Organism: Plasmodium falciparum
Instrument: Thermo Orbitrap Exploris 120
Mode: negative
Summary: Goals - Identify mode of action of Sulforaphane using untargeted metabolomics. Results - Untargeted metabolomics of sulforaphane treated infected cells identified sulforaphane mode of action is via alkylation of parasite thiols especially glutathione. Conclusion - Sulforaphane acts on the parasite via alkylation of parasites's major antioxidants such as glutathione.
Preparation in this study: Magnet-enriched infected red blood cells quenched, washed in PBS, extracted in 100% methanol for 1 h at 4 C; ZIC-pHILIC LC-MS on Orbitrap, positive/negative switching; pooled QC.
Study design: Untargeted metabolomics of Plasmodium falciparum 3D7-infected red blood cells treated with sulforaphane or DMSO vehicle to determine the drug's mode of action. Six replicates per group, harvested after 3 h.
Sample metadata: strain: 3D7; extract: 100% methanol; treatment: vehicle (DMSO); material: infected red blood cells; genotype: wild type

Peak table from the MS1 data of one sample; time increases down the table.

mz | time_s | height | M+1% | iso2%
244.167 | 612 | 5.1e5 | 14 | -
630.274 | 612 | 4.5e5 | 25 | -
318.076 | 612 | 2.8e5 | - | -
359.119 | 612 | 1.6e5 | - | -
663.338 | 612 | 1.0e5 | - | -
367.105 | 612 | 9.4e4 | - | -
470.152 | 612 | 9.0e4 | - | -
680.436 | 612 | 8.3e4 | - | -
332.110 | 612 | 7.9e4 | - | -
378.098 | 612 | 6.8e4 | - | -
303.083 | 613 | 3.5e5 | - | -
843.176 | 613 | 2.3e5 | 32 | -
175.072 | 613 | 9.7e4 | - | -
865.159 | 613 | 9.4e4 | - | -
362.120 | 613 | 8.4e4 | - | -
619.237 | 613 | 8.3e4 | - | -
311.100 | 613 | 6.6e4 | - | -
459.257 | 614 | 5.3e5 | 23 | -
73.568 | 614 | 4.9e5 | - | -
557.144 | 614 | 2.0e5 | 24 | -
368.038 | 614 | 1.9e5 | - | -
115.004 | 614 | 4.8e5 | - | -
211.001 | 614 | 1.6e5 | - | -
140.986 | 615 | 1.8e5 | - | -
798.393 | 615 | 1.6e5 | - | -
457.248 | 615 | 1.5e5 | - | -
637.152 | 615 | 1.1e5 | - | -
471.263 | 615 | 8.4e4 | - | -
116.928 | 616 | 6.1e5 | - | -
358.209 | 616 | 2.3e5 | 18 | -
424.033 | 616 | 2.1e5 | - | -
228.051 | 616 | 2.0e5 | - | -
275.054 | 616 | 1.7e5 | - | -
134.895 | 616 | 1.3e5 | - | -
568.280 | 616 | 7.7e4 | - | -
693.119 | 617 | 5.5e5 | 23 | -
526.119 | 617 | 1.8e5 | - | -
874.194 | 617 | 1.3e5 | - | -
273.073 | 617 | 1.1e5 | - | -
1001.856 | 617 | 9.8e4 | - | -
444.033 | 617 | 9.1e4 | - | -
891.209 | 617 | 8.3e4 | - | -
347.053 | 618 | 1.3e5 | - | -
1031.147 | 618 | 1.1e5 | - | -
799.396 | 618 | 7.5e4 | - | -
761.083 | 618 | 7.2e4 | - | -
662.603 | 621 | 4.3e5 | 15 | -
143.035 | 621 | 2.6e5 | - | -
558.065 | 621 | 1.4e5 | - | -
768.648 | 621 | 6.8e4 | - | -
445.981 | 622 | 3.4e5 | 21 | -
835.634 | 622 | 2.4e5 | 70 | -
760.079 | 622 | 2.2e5 | - | -
888.270 | 622 | 7.8e4 | - | -
73.679 | 623 | 2.9e5 | - | -
932.633 | 623 | 1.1e5 | 68 | -
283.256 | 623 | 6.9e4 | - | -
767.646 | 624 | 2.0e5 | - | -
1005.649 | 624 | 1.6e5 | - | -
110.408 | 624 | 1.3e5 | - | -
110.463 | 624 | 1.0e5 | - | -
408.011 | 624 | 7.0e4 | - | -
194.906 | 625 | 5.4e5 | - | -
665.110 | 625 | 2.3e5 | - | -
662.073 | 625 | 1.5e5 | - | -
995.662 | 625 | 1.3e5 | - | -
1004.647 | 627 | 3.9e5 | 84 | -
562.036 | 627 | 2.3e5 | - | -
549.296 | 627 | 9.7e4 | - | -
601.078 | 627 | 8.7e4 | - | -
1012.633 | 627 | 7.7e4 | 63 | -
314.034 | 627 | 7.3e4 | - | -
1001.354 | 628 | 1.1e5 | - | -
768.148 | 629 | 1.3e5 | - | -
888.772 | 629 | 7.6e4 | - | -
134.047 | 629 | 7.1e4 | - | -
684.085 | 630 | 5.5e5 | 26 | 5
873.190 | 630 | 3.4e5 | - | -
243.614 | 630 | 1.0e5 | - | -
702.080 | 630 | 7.7e4 | - | -
708.296 | 631 | 8.9e4 | - | -
774.481 | 631 | 7.1e4 | - | -
898.158 | 632 | 2.9e5 | 77 | -
566.604 | 632 | 1.1e5 | - | -
909.149 | 632 | 9.6e4 | 70 | -
718.059 | 632 | 7.5e4 | - | -
548.312 | 633 | 3.6e5 | 25 | -
159.030 | 633 | 2.1e5 | - | -
211.084 | 633 | 1.4e5 | - | -
248.033 | 633 | 1.2e5 | - | -
330.077 | 633 | 1.2e5 | - | -
230.022 | 633 | 8.1e4 | - | -
469.064 | 634 | 1.3e5 | - | -
802.660 | 634 | 9.1e4 | - | -
224.056 | 634 | 7.6e4 | - | -
134.895 | 635 | 1.4e5 | - | -
143.916 | 635 | 1.1e5 | - | -
400.032 | 635 | 9.4e4 | - | -
373.209 | 635 | 7.2e5 | 18 | -
165.041 | 635 | 7.0e5 | - | -
683.435 | 635 | 2.8e5 | 35 | -
611.366 | 635 | 1.4e5 | 36 | -
533.106 | 635 | 1.0e5 | - | -
561.253 | 636 | 6.8e4 | - | -
741.497 | 637 | 1.8e5 | - | -
682.193 | 637 | 1.2e5 | - | -
430.042 | 637 | 7.3e4 | - | -
218.078 | 638 | 1.5e5 | - | -
228.064 | 638 | 1.3e5 | - | -
555.088 | 638 | 1.2e5 | - | -
448.230 | 638 | 1.1e5 | - | -
172.958 | 638 | 9.8e4 | - | -
493.087 | 638 | 8.9e4 | - | -
116.928 | 639 | 7.1e5 | - | -
713.474 | 639 | 2.5e5 | - | -
410.027 | 639 | 1.5e5 | - | -
715.470 | 639 | 9.7e4 | 46 | -
195.044 | 639 | 7.0e4 | - | -
423.030 | 640 | 2.7e5 | - | -
318.096 | 640 | 2.5e5 | - | -
795.434 | 640 | 1.4e5 | 52 | -
121.029 | 641 | 3.4e5 | - | -
171.006 | 641 | 2.0e5 | - | -
685.069 | 641 | 1.3e5 | - | -
256.095 | 641 | 8.3e4 | - | -
336.168 | 641 | 7.4e4 | - | -
194.906 | 642 | 4.9e5 | - | -
647.388 | 642 | 2.1e5 | - | -
257.078 | 642 | 1.9e5 | - | -
164.035 | 642 | 1.3e5 | - | -
369.121 | 642 | 1.3e5 | - | -
653.184 | 642 | 1.0e5 | - | -
617.376 | 642 | 1.0e5 | - | -
122.025 | 642 | 9.6e4 | - | -
553.280 | 642 | 7.0e4 | - | -
245.089 | 643 | 9.9e4 | - | -
844.181 | 643 | 8.4e4 | - | -
262.039 | 643 | 8.3e4 | - | -
96.977 | 643 | 7.6e4 | - | -
340.126 | 643 | 7.6e4 | - | -
217.072 | 643 | 7.5e4 | - | -
475.255 | 644 | 3.5e5 | 26 | -
203.053 | 644 | 2.8e5 | - | -
392.160 | 644 | 1.6e5 | - | -
175.061 | 644 | 1.3e5 | - | -
363.023 | 644 | 1.1e5 | - | -
279.049 | 644 | 7.1e4 | - | -
218.067 | 645 | 4.2e5 | 10 | -
428.179 | 645 | 1.2e5 | - | -
95.980 | 645 | 1.1e5 | - | -
309.109 | 645 | 1.1e5 | - | -
139.007 | 645 | 9.7e4 | - | -
563.179 | 645 | 9.7e4 | - | -
410.124 | 645 | 8.4e4 | - | -
778.189 | 645 | 8.1e4 | - | -
221.052 | 645 | 6.6e4 | - | -
289.068 | 645 | 2.0e5 | - | -
362.120 | 645 | 1.8e5 | - | -
510.137 | 645 | 1.6e5 | - | -
377.130 | 645 | 1.4e5 | - | -
969.186 | 645 | 1.3e5 | - | -
166.023 | 645 | 1.3e5 | - | -
350.040 | 645 | 1.2e5 | - | -
539.146 | 645 | 1.2e5 | - | -
285.046 | 645 | 1.1e5 | - | -
426.035 | 645 | 7.1e4 | - | -
244.067 | 646 | 4.5e5 | - | -
487.295 | 646 | 4.4e5 | 32 | -
384.119 | 646 | 4.1e5 | - | -
657.126 | 646 | 1.3e5 | - | -
195.056 | 646 | 1.2e5 | - | -
265.148 | 646 | 1.1e5 | - | -
332.110 | 646 | 1.1e5 | - | -
181.075 | 646 | 1.1e5 | - | -
344.032 | 646 | 9.2e4 | - | -
510.125 | 646 | 8.8e4 | - | -
970.169 | 646 | 7.4e4 | - | -
356.109 | 646 | 6.7e4 | - | -
302.099 | 647 | 6.9e5 | 13 | -
217.048 | 647 | 6.7e5 | 8 | 34
517.164 | 647 | 3.1e5 | 21 | -
415.231 | 647 | 7.7e4 | - | -
648.391 | 647 | 7.3e4 | - | -
306.086 | 648 | 6.0e5 | - | -
170.997 | 648 | 3.0e5 | - | -
354.109 | 648 | 1.8e5 | - | -
758.413 | 648 | 1.4e5 | - | -
984.581 | 648 | 1.4e5 | 62 | -
347.119 | 648 | 9.9e4 | - | -
201.040 | 648 | 9.1e4 | - | -
419.086 | 648 | 6.9e4 | - | -
163.061 | 649 | 2.4e5 | - | -
306.050 | 649 | 1.8e5 | - | -
404.053 | 649 | 1.4e5 | - | -
306.056 | 649 | 1.3e5 | - | -
637.138 | 649 | 1.2e5 | - | -
582.172 | 649 | 9.5e4 | - | -
245.043 | 649 | 7.3e4 | - | -
355.105 | 650 | 5.8e5 | - | -
824.249 | 650 | 3.1e5 | 29 | -
635.130 | 650 | 1.6e5 | - | -
306.104 | 650 | 1.2e5 | - | -
76.520 | 650 | 9.7e4 | - | -
964.207 | 650 | 9.5e4 | - | -
944.224 | 650 | 8.9e4 | - | -
283.256 | 650 | 7.2e4 | - | -
502.135 | 650 | 6.8e4 | - | -
321.087 | 651 | 4.5e5 | 15 | -
636.146 | 651 | 3.5e5 | - | -
942.228 | 651 | 3.0e5 | - | -
306.095 | 651 | 2.2e5 | - | -
628.172 | 651 | 1.2e5 | - | -
259.057 | 651 | 1.1e5 | - | -
272.023 | 651 | 1.0e5 | - | -
93.020 | 651 | 8.0e4 | - | -
496.141 | 651 | 7.3e4 | - | -
306.033 | 651 | 6.9e4 | - | -
251.071 | 651 | 6.6e4 | - | -
406.002 | 652 | 6.5e5 | 15 | -
280.997 | 652 | 4.7e5 | - | -
194.906 | 652 | 3.6e5 | - | -
232.066 | 652 | 2.9e5 | - | -
611.145 | 652 | 2.9e5 | - | -
666.072 | 652 | 2.5e5 | - | -
306.041 | 652 | 1.8e5 | - | -
585.271 | 652 | 1.7e5 | - | -
254.078 | 652 | 1.6e5 | - | -
325.991 | 652 | 1.5e5 | - | -
262.086 | 652 | 1.3e5 | - | -
329.062 | 652 | 1.3e5 | - | -
306.098 | 652 | 1.2e5 | - | -
556.139 | 652 | 1.1e5 | - | -
309.039 | 652 | 8.8e4 | - | -
185.075 | 652 | 7.5e4 | - | -
178.067 | 652 | 7.1e4 | - | -
674.075 | 652 | 6.6e4 | - | -
615.156 | 653 | 6.6e5 | 32 | -
304.061 | 653 | 6.2e5 | - | -
248.023 | 653 | 1.9e5 | - | -
354.061 | 653 | 1.6e5 | - | -
651.117 | 653 | 1.5e5 | - | -
612.300 | 653 | 1.5e5 | 32 | -
922.245 | 653 | 1.3e5 | - | -
328.046 | 653 | 1.2e5 | - | -
599.287 | 653 | 1.1e5 | - | -
404.044 | 653 | 7.7e4 | - | -
320.056 | 653 | 7.4e4 | - | -
307.041 | 653 | 7.2e4 | - | -
189.060 | 653 | 7.2e4 | - | -
207.068 | 653 | 7.0e4 | - | -
558.154 | 653 | 6.8e4 | - | -
153.036 | 654 | 1.0e5 | - | -
302.045 | 654 | 7.8e4 | - | -
496.241 | 655 | 2.2e5 | - | -
943.229 | 655 | 1.3e5 | - | -
538.146 | 655 | 9.0e4 | - | -
931.235 | 655 | 8.8e4 | - | -
584.268 | 655 | 5.6e5 | - | -
288.066 | 655 | 4.1e5 | - | -
921.247 | 655 | 3.1e5 | - | -
338.066 | 655 | 2.5e5 | - | -
428.215 | 655 | 2.2e5 | 20 | -
429.142 | 655 | 2.0e5 | 23 | -
76.520 | 655 | 1.3e5 | - | -
920.746 | 655 | 1.3e5 | - | -
260.089 | 655 | 8.7e4 | - | -
446.091 | 655 | 8.5e4 | - | -
482.166 | 655 | 7.1e4 | - | -
598.284 | 656 | 3.9e5 | - | -
76.970 | 656 | 2.8e5 | - | -
402.199 | 656 | 2.4e5 | 25 | -
518.159 | 656 | 2.0e5 | - | -
261.063 | 656 | 1.7e5 | - | -
593.163 | 656 | 1.6e5 | 34 | -
273.092 | 656 | 1.4e5 | - | -
571.237 | 656 | 1.4e5 | - | -
187.072 | 656 | 1.2e5 | - | -
337.045 | 656 | 1.1e5 | - | -
403.060 | 656 | 1.0e5 | - | -
348.104 | 656 | 9.7e4 | - | -
233.066 | 656 | 9.0e4 | - | -
261.085 | 656 | 8.5e4 | - | -
958.194 | 656 | 7.5e4 | - | -
177.034 | 656 | 7.4e4 | - | -
153.532 | 656 | 7.2e4 | - | -
683.399 | 656 | 7.0e4 | - | -
714.412 | 656 | 6.9e4 | - | -
568.157 | 657 | 2.8e5 | 22 | -
210.088 | 657 | 8.4e4 | - | -
563.312 | 657 | 7.9e4 | - | -
306.111 | 657 | 7.8e4 | - | -
243.062 | 658 | 7.3e5 | - | -
261.082 | 658 | 2.2e5 | - | -
401.015 | 658 | 1.8e5 | - | -
248.077 | 658 | 1.4e5 | - | -
306.051 | 658 | 1.4e5 | - | -
344.023 | 658 | 7.3e4 | - | -
569.265 | 659 | 3.1e5 | - | -
713.409 | 659 | 1.4e5 | - | -
468.129 | 659 | 1.1e5 | - | -
305.069 | 659 | 8.1e4 | - | -
130.051 | 660 | 7.3e5 | - | -
211.076 | 660 | 2.4e5 | - | -
262.070 | 660 | 1.6e5 | - | -
423.152 | 660 | 1.6e5 | - | -
516.331 | 660 | 1.2e5 | - | -
618.360 | 660 | 7.0e4 | - | -
818.210 | 661 | 1.2e5 | - | -
125.899 | 661 | 1.1e5 | - | -
213.007 | 661 | 9.5e4 | - | -
1001.273 | 661 | 7.4e4 | - | -
300.130 | 661 | 7.4e4 | - | -
672.209 | 662 | 3.2e5 | 19 | -
979.293 | 662 | 2.3e5 | 41 | -
511.125 | 662 | 2.0e5 | - | -
598.381 | 662 | 1.7e5 | 33 | -
694.191 | 662 | 8.0e4 | - | -
369.121 | 663 | 1.5e5 | - | -
248.066 | 663 | 1.3e5 | - | -
304.115 | 664 | 5.9e5 | 18 | -
443.121 | 664 | 1.5e5 | - | -
855.275 | 664 | 1.4e5 | 34 | -
229.055 | 664 | 1.0e5 | - | -
112.052 | 664 | 6.8e4 | - | -
280.036 | 665 | 3.9e5 | - | -
313.128 | 665 | 3.1e5 | - | -
548.191 | 665 | 2.5e5 | - | -
298.114 | 665 | 2.3e5 | - | -
136.863 | 665 | 2.1e5 | - | -
219.045 | 665 | 1.9e5 | - | -
728.255 | 665 | 1.1e5 | - | -
365.125 | 665 | 9.6e4 | - | -
95.962 | 665 | 9.6e4 | - | -
496.195 | 665 | 8.6e4 | - | -
246.070 | 665 | 8.0e4 | - | -
803.278 | 665 | 6.8e4 | - | -
427.126 | 666 | 3.9e5 | 20 | -
314.136 | 666 | 2.3e5 | - | -
587.231 | 666 | 1.7e5 | - | -
225.065 | 666 | 1.5e5 | - | -
708.186 | 666 | 1.2e5 | - | -
250.093 | 666 | 1.1e5 | - | -
152.012 | 666 | 8.0e4 | - | -
545.189 | 666 | 7.4e4 | - | -
242.080 | 666 | 7.3e4 | - | -
93.020 | 666 | 7.0e4 | - | -
469.145 | 666 | 6.7e4 | - | -
891.252 | 666 | 9.3e4 | - | -
198.808 | 667 | 2.6e5 | - | -
122.985 | 667 | 2.1e5 | - | -
532.171 | 667 | 1.7e5 | - | -
153.869 | 667 | 1.0e5 | - | -
767.234 | 667 | 7.9e4 | - | -
430.160 | 668 | 3.0e5 | - | -
399.095 | 668 | 1.4e5 | - | -
764.232 | 668 | 1.1e5 | - | -
586.165 | 668 | 9.7e4 | - | -
534.168 | 668 | 6.6e4 | - | -
130.062 | 669 | 4.1e5 | - | -
401.101 | 669 | 3.3e5 | - | -
487.282 | 669 | 3.1e5 | - | -
584.168 | 669 | 2.5e5 | - | -
398.099 | 669 | 1.7e5 | - | -
195.045 | 669 | 1.7e5 | - | -
294.051 | 669 | 1.4e5 | - | -
487.336 | 669 | 1.0e5 | - | -
403.098 | 669 | 1.0e5 | - | -
295.094 | 669 | 9.7e4 | - | -
229.083 | 669 | 9.0e4 | - | -
136.863 | 670 | 3.2e5 | - | -
134.866 | 670 | 3.0e5 | - | -
171.832 | 670 | 2.9e5 | - | -
695.244 | 670 | 1.2e5 | - | -
570.137 | 670 | 7.9e4 | - | -
382.102 | 671 | 3.9e5 | - | -
366.109 | 671 | 3.2e5 | - | -
487.287 | 671 | 2.4e5 | - | -
291.049 | 671 | 2.3e5 | - | -
731.221 | 671 | 1.9e5 | - | -
200.056 | 671 | 1.6e5 | - | -
581.165 | 671 | 1.1e5 | - | -
679.224 | 671 | 1.1e5 | - | -
426.130 | 671 | 7.3e4 | - | -
353.090 | 671 | 6.8e4 | - | -
134.865 | 672 | 6.3e5 | - | -
326.109 | 672 | 5.0e5 | - | -
548.155 | 672 | 4.0e5 | 16 | 34
274.141 | 672 | 1.6e5 | - | -
842.298 | 672 | 1.1e5 | - | -
242.052 | 672 | 7.4e4 | - | -
195.034 | 672 | 7.3e4 | - | -
195.046 | 673 | 1.1e5 | - | -
154.933 | 673 | 8.5e4 | - | -
643.248 | 673 | 8.4e4 | - | -
512.179 | 673 | 8.1e4 | - | -
259.141 | 673 | 6.6e4 | - | -
598.381 | 674 | 5.2e5 | 36 | -
659.232 | 674 | 3.8e5 | 25 | -
321.130 | 674 | 2.5e5 | - | -
386.130 | 674 | 2.2e5 | - | -
